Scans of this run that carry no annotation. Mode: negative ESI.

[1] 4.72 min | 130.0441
41.997:50
42.005:100
58.032:50

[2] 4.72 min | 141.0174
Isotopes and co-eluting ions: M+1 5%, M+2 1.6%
59.013:100

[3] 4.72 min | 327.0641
61.987:33
128.032:100
283.989:33

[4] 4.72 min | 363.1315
59.015:7
100.044:7
103.050:7
111.018:14
119.045:7
128.033:34
130.035:7
142.052:100
147.038:7
163.037:7
164.066:14
164.082:7
165.101:7
180.029:7
180.062:21

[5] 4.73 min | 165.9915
121.026:100

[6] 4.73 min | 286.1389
47.000:100
87.017:50
116.071:50
148.040:100
171.109:50

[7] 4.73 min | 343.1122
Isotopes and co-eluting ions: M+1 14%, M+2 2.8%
116.033:1
128.035:100
160.058:4

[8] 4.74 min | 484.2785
88.042:25
128.033:50
170.087:50
187.104:25
210.019:25
223.076:25
225.994:25
454.253:100
455.266:25
466.259:50
466.281:25

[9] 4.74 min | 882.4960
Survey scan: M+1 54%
311.094:3
454.247:3
454.289:6
484.261:3
794.455:3
822.392:3
838.435:3
838.480:6
864.387:3
882.501:100

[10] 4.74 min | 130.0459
42.001:100
58.033:100

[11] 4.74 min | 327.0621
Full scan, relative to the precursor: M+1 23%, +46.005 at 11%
46.997:9
75.012:3
89.023:3
128.033:100
129.043:6
130.088:3
144.025:3
144.065:6
148.040:3

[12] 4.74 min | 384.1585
59.013:50
71.012:50
89.023:50
128.033:100
129.038:100
130.036:50
131.048:50
140.032:50
164.066:100
183.994:50
210.028:50

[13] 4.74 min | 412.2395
99.011:33
113.008:33
128.032:67
128.041:67
130.084:67
148.042:67
168.987:33
182.087:33
216.996:100
217.008:100
227.145:33
230.044:33
338.168:33
338.186:33
380.215:33

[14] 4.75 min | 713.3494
116.036:13
128.033:27
148.037:13
160.061:13
216.992:13
217.004:27
241.005:13
294.200:13
299.064:13
311.072:13
329.092:13
331.094:100
332.089:13
338.180:13
343.113:40
347.062:13
599.299:13
683.880:13
713.348:80

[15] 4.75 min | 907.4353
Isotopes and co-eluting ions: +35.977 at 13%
329.110:9
331.094:9
332.097:9
335.043:18
343.103:27
343.118:18
512.939:9
526.150:9
537.264:9
538.248:9
613.942:9
694.351:36
695.340:18
706.344:9
724.311:9
724.349:18
724.371:9
847.320:9
847.373:9
847.426:18
848.421:18
848.453:9
877.366:18
877.408:52
877.441:36
878.440:18
889.402:36
907.441:100

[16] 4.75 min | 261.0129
59.012:6
61.990:100
89.021:6
128.033:23
129.035:18
131.038:6

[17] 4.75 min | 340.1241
59.013:12
71.012:5
73.028:1
89.025:6
101.025:5
101.031:1
113.023:2
119.039:2
119.050:1
128.036:100
128.062:1
130.089:1
141.015:2
141.067:2
142.055:2
148.068:12
160.060:7

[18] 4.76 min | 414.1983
59.011:4
70.030:4
71.020:4
89.025:7
100.040:4
101.022:4
113.033:4
114.019:15
116.966:4
119.033:11
128.036:100
130.080:4
131.043:7
148.049:7
151.091:7
156.988:4
160.060:11
186.124:4
201.022:7
217.000:7
218.007:4
239.139:4
239.154:4
257.154:4
281.157:11
299.171:15
326.173:4

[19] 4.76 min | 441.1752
46.997:10
47.001:5
59.012:14
128.035:97
129.038:5
148.045:100
156.987:5
160.063:19
161.064:5
217.013:5
244.005:5
245.095:5
246.017:10
262.005:5
281.159:5
299.173:10
299.954:5
299.971:14
311.080:5
414.185:5

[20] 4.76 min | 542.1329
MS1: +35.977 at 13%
46.995:11
59.012:4
100.040:4
128.032:40
129.037:4
148.042:100
149.044:7
150.042:11
156.990:4
158.984:4
160.060:15
242.062:4
246.004:4
246.020:19
247.037:4
247.983:4
248.005:7
248.020:7
258.047:4
262.007:4
311.075:4
311.089:7
342.970:4
343.108:4
344.116:4
347.063:15

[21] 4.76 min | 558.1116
128.038:100
129.034:20
148.042:80
156.985:40
160.060:100
161.067:20
164.068:20
165.994:40
246.020:40
248.003:20
258.040:20
262.943:20
263.967:80
359.089:60
498.214:20

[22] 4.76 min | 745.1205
128.035:50
148.044:50
156.990:100
157.001:50
160.065:75
254.964:50
347.073:75
352.943:75
359.081:50
360.080:25
451.956:25

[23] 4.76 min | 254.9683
59.014:100

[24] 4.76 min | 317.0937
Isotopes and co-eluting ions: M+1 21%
46.998:23
59.015:80
61.015:4
100.040:8
116.036:4
121.031:4
130.048:4
130.086:100
148.047:26
157.080:8
172.998:4
174.996:4
217.002:4

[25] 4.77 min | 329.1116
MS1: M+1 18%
46.995:2
59.014:3
71.013:2
74.025:3
86.023:2
88.036:2
100.047:2
128.035:100
130.051:2
130.088:82
131.093:3
142.043:2
148.045:3
149.044:2
157.071:3
160.054:3
160.065:3

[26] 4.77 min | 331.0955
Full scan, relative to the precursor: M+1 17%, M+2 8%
46.997:17
59.015:5
100.039:5
100.043:2
128.036:100
129.040:2
130.043:5
130.091:36
131.088:2
148.044:12
160.063:5
181.069:5

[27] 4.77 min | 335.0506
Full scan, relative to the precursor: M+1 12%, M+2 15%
46.996:100
59.015:5
100.040:12
128.029:5
128.040:12
130.081:2
130.097:2
148.045:72
149.037:2
160.065:2
164.072:2
275.034:2

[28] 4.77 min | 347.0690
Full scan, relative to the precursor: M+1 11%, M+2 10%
46.997:39
59.014:3
74.023:1
100.043:3
128.035:100
141.015:11
148.044:45
160.058:3

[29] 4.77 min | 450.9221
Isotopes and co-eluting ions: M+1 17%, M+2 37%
59.014:61
128.033:5
156.992:100
157.990:1

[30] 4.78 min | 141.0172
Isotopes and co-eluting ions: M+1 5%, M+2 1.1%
59.016:100

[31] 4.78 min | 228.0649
58.027:3
59.014:5
130.084:100
148.027:1

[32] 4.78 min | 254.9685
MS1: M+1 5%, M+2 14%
59.014:100

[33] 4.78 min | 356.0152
59.014:22
60.017:7
61.990:1
128.036:100
129.038:1
156.988:1
160.058:5

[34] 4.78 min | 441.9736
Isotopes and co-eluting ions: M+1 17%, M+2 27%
46.995:10
59.014:9
114.023:1
128.038:1
141.019:21
148.047:100
149.049:1
156.990:4
246.026:5

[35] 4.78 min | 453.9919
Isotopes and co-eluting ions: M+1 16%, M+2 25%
59.013:40
60.016:2
61.987:1
128.036:100
129.037:1
148.047:9
156.995:27
157.990:10
158.986:9
159.995:2
160.059:63
258.040:7

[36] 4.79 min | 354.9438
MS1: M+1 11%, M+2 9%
59.014:100
61.018:2
114.984:1
141.019:1
156.990:10
158.993:3

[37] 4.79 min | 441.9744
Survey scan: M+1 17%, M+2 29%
46.995:4
59.014:12
146.047:2
148.044:100
149.040:2
156.990:16
158.995:4
246.011:4

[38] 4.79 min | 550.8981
59.013:13
156.990:100
157.997:1
158.989:13
254.966:2
256.967:1

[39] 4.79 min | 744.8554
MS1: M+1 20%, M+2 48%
59.013:3
156.992:100
254.970:33
294.904:3
352.943:96
353.944:1
392.881:4
450.923:17

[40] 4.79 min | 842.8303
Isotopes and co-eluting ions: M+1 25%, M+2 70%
59.016:2
156.990:53
158.989:2
254.970:27
256.964:1
351.824:1
352.943:100
353.934:1
354.933:3
392.876:2
450.923:56
451.914:1
490.851:1
548.895:10

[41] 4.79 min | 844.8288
59.014:3
156.992:65
157.997:2
158.989:9
254.181:2
254.970:21
255.968:2
256.962:6
258.029:2
352.940:100
353.836:2
353.944:2
354.941:48
355.951:2
392.873:5
450.920:55
451.923:4
452.918:43
453.986:2
490.845:19
548.904:5
550.802:2
550.898:13
551.964:2
588.837:20
589.829:2
648.858:4
686.808:2

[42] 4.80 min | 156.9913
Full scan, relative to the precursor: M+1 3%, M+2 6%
59.018:100

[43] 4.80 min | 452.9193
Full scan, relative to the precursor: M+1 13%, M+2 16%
59.013:80
128.035:2
141.018:2
156.990:100
157.999:1
158.991:21
160.059:2

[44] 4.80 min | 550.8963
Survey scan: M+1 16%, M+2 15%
59.014:20
156.992:100
157.995:1
158.987:19
254.970:2

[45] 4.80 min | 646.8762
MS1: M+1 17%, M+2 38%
59.013:5
156.990:100
254.966:12
352.943:10

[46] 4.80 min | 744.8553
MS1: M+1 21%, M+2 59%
59.014:4
156.992:100
158.991:1
254.970:31
352.945:83
353.947:3
450.917:17

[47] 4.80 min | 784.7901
59.013:3
156.990:52
157.990:2
158.987:5
254.966:10
256.967:11
258.035:2
294.899:7
352.945:22
352.974:2
353.947:2
354.941:15
391.660:2
392.878:80
450.911:2
452.909:3
490.854:100
491.857:5
588.833:27
589.819:2

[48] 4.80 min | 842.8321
59.013:2
156.990:50
254.966:19
352.943:100
353.941:1
392.870:6
450.920:73
451.911:1
490.848:5
548.898:13
588.830:1
646.876:1

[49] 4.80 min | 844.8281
59.013:2
156.992:70
157.993:1
158.991:8
254.181:1
254.966:26
256.969:6
258.040:2
351.843:1
352.940:100
353.944:3
354.939:54
392.878:3
450.917:47
451.920:3
452.921:41
453.917:1
453.983:1
490.857:14
491.835:1
548.894:11
549.909:1
550.858:5
550.904:9
551.894:1
588.837:14
648.847:2
648.879:2

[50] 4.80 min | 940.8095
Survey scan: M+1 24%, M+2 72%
59.015:1
156.986:34
157.997:1
158.984:2
254.968:14
256.964:3
351.838:1
352.940:95
353.944:2
354.941:7
450.920:100
451.929:3
452.918:5
490.851:1
547.167:1
547.914:2
548.894:49
549.902:3
549.922:2
550.875:1
550.898:2
588.850:1
645.887:1
646.801:1
646.876:33
647.877:2
744.841:1
744.868:4

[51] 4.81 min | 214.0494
59.015:4
115.717:1
116.074:100

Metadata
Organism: Homo sapiens
Mass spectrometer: ABI Sciex 6600 TripleTOF
Preparation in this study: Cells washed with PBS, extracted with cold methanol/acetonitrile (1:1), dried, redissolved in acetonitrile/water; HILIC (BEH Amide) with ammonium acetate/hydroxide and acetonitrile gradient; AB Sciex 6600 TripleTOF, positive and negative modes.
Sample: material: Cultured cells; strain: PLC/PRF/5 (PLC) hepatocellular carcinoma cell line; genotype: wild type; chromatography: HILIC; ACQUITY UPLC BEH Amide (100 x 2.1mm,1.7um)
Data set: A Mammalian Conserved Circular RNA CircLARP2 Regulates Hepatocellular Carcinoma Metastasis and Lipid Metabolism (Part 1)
